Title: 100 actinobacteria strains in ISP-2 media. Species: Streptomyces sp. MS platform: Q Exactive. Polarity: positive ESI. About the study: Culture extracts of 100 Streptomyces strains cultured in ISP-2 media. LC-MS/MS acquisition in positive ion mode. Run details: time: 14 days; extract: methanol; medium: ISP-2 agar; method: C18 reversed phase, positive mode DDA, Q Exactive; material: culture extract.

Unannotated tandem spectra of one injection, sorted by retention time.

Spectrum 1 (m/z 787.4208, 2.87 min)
strong (>30%): 527.2822 442.2656 414.1977 357.1766 329.1817 244.0925 143.1179
medium (5-30%): 509.2721 499.2883 425.2388 410.2381 384.2596 299.1705 245.1128 243.1340 242.1495 148.0604 129.1021

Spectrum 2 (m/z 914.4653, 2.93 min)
strong (>30%): 440.2499 229.1546 212.1028
medium (5-30%): 615.2874 441.2538 423.2235 343.1976 327.1658 230.1581 213.1232
weak (<5%): 684.3554 666.3460 571.2714 413.2029 230.1131 201.1233 184.1078 129.1022

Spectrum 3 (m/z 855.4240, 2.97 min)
strong (>30%): 407.2288 213.1232
medium (5-30%): 447.1871 408.2320 350.1344 310.1759 195.1127 126.0549
weak (<5%): 518.2603 311.1796 214.1269 116.0705

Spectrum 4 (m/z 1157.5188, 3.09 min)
strong (>30%): 647.2781 511.2511
medium (5-30%): 760.3593 648.2798 630.2520 629.2662 550.2245 497.2135 483.2559 428.1925 398.1667 396.2237 341.1610 284.1393 284.1241 283.1403 256.1442 213.0867

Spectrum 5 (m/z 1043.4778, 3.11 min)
strong (>30%): 533.2349 511.2506 398.1667 284.1387
medium (5-30%): 646.3190 534.2379 515.2242 494.2235 483.2556 466.2289 436.1824 428.1926 396.2239 381.1403 341.1606 284.1234 283.1398 256.1442

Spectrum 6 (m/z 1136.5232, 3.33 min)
strong (>30%): 825.4346 496.2762 397.2079 284.1238
medium (5-30%): 923.4116 826.4377 807.4237 709.3870 694.3377 625.3190 610.3183 478.2663 468.2813 429.2342 369.2129 312.1552 201.1232 155.0813

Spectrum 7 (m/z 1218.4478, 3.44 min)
strong (>30%): 205.0705 187.0599 169.0495 127.0389 109.0284
medium (5-30%): 475.1815 391.1231 373.1124 313.0913 295.0809 289.1280 247.0808 229.1071 229.0709 201.0754 159.0650 145.0494 141.0545

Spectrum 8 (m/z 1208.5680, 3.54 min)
strong (>30%): 1208.5680
medium (5-30%): 512.2097
weak (<5%): 1150.4995 1022.4895 968.4969 917.4835 907.4275 879.4303 794.3445 601.7715 440.2249 397.1820 378.2153 302.1497 283.1398 244.1286 229.1551 224.7901

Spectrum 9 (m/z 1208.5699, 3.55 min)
strong (>30%): 1208.5687
medium (5-30%): 1022.4893 512.2095
weak (<5%): 1117.4645 907.4241 879.4329 794.3472 642.3609 592.2345 403.7679 378.2146 368.3670 339.4152 320.0536 302.1493 301.9662 283.1413 103.9128

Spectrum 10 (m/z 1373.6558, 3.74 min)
strong (>30%): 440.2502 229.1546 212.1028
medium (5-30%): 934.4166 916.4072 821.3315 647.3042 605.2556 553.3333 534.2191 516.2076 167.0816
weak (<5%): 906.4171 863.3760 785.3094 601.2601 470.2022 325.1863

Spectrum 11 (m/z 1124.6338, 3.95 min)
strong (>30%): 926.4973 781.4604 583.3235
medium (5-30%): 927.5003 753.4651 682.3919 653.4017 584.3266 555.3289 554.3333 486.2707 472.2913 455.2647 454.2300 453.2130 427.2701 344.1812 342.1810

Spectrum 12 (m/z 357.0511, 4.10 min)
strong (>30%): 357.0513 228.0088 186.0194 152.0317
medium (5-30%): 329.0919 329.0570 315.0406 144.0443
weak (<5%): 297.0302 269.0359 253.0405 229.0121 209.0781 187.0224 153.0548 153.0348 133.0606 123.0415
